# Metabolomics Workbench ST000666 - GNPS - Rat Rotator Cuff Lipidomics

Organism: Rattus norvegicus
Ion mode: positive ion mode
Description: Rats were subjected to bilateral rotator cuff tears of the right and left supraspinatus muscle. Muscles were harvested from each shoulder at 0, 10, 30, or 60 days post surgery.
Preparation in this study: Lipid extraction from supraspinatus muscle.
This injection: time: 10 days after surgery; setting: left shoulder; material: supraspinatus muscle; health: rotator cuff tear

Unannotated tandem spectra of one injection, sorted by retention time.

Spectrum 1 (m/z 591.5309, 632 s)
201.044 3
219.057 3
259.240 3
369.350 39
395.074 7
561.482 2
561.519 29
589.439 4
589.515 100
589.634 7
591.533 62

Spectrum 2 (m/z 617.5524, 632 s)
161.133 2
247.243 3
263.229 2
263.245 3
279.277 2
369.353 27
395.078 3
558.162 2
561.316 2
561.481 5
561.524 26
589.518 74
589.572 2
591.481 2
591.531 71
615.533 72
615.595 3
617.551 100

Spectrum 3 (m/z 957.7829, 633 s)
313.253 1
315.267 1
339.290 1
341.305 1
577.518 1
603.532 12
605.549 8
625.517 2
631.561 5
651.534 11
653.548 9
655.564 5
673.514 1
679.565 1
917.784 1
935.803 8
952.829 21
954.758 1
957.784 100

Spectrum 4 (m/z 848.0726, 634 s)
161.132 2
257.225 2
259.241 2
287.272 3
369.351 100
550.533 3
577.521 24
606.548 100
690.613 16

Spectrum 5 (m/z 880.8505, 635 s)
264.240 2
265.249 3
266.256 2
575.501 13
576.505 44
577.509 75
578.515 90
579.521 97
580.530 76
581.535 74
582.541 29
583.544 15
603.531 16
604.536 61
605.539 100
606.540 63
607.544 42
863.780 4
878.029 2
878.804 6

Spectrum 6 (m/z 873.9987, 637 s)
265.252 2
537.491 3
549.482 2
551.500 5
563.499 18
565.517 79
575.503 4
576.502 10
577.517 88
579.528 3
591.531 100
593.547 3
599.503 4
600.502 5
605.545 15
856.744 4
864.797 51

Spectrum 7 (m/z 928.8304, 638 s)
263.237 5
265.253 3
293.284 2
339.289 3
367.320 2
573.486 2
575.502 4
577.515 2
599.501 12
601.514 100
603.530 54
605.547 15
627.531 40
629.545 96
631.561 83
633.580 4
655.563 7
657.577 2
893.791 7
911.801 51
925.889 5
928.826 85

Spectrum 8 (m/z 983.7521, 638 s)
263.236 3
265.252 3
293.284 3
339.289 2
599.499 9
601.516 84
603.531 43
605.548 11
627.531 31
629.547 100
631.563 96
633.583 3
655.559 6
893.794 3
911.803 12
928.829 7

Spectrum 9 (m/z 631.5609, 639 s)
601.516 27
629.549 62
631.563 100

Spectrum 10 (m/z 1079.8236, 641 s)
195.036 28
655.568 3
659.599 6
677.548 2
683.597 7
685.610 5
703.553 3
707.599 3
921.782 4
922.793 5
969.851 26
987.831 8
1004.747 3
1004.860 100

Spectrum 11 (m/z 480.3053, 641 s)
217.017 100
339.288 15
411.046 12
480.305 7

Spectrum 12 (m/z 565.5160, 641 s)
195.036 29
217.018 33
268.948 3
295.000 2
310.997 5
329.007 14
339.289 16
353.045 3
371.053 100
411.046 6
480.309 4
565.523 79
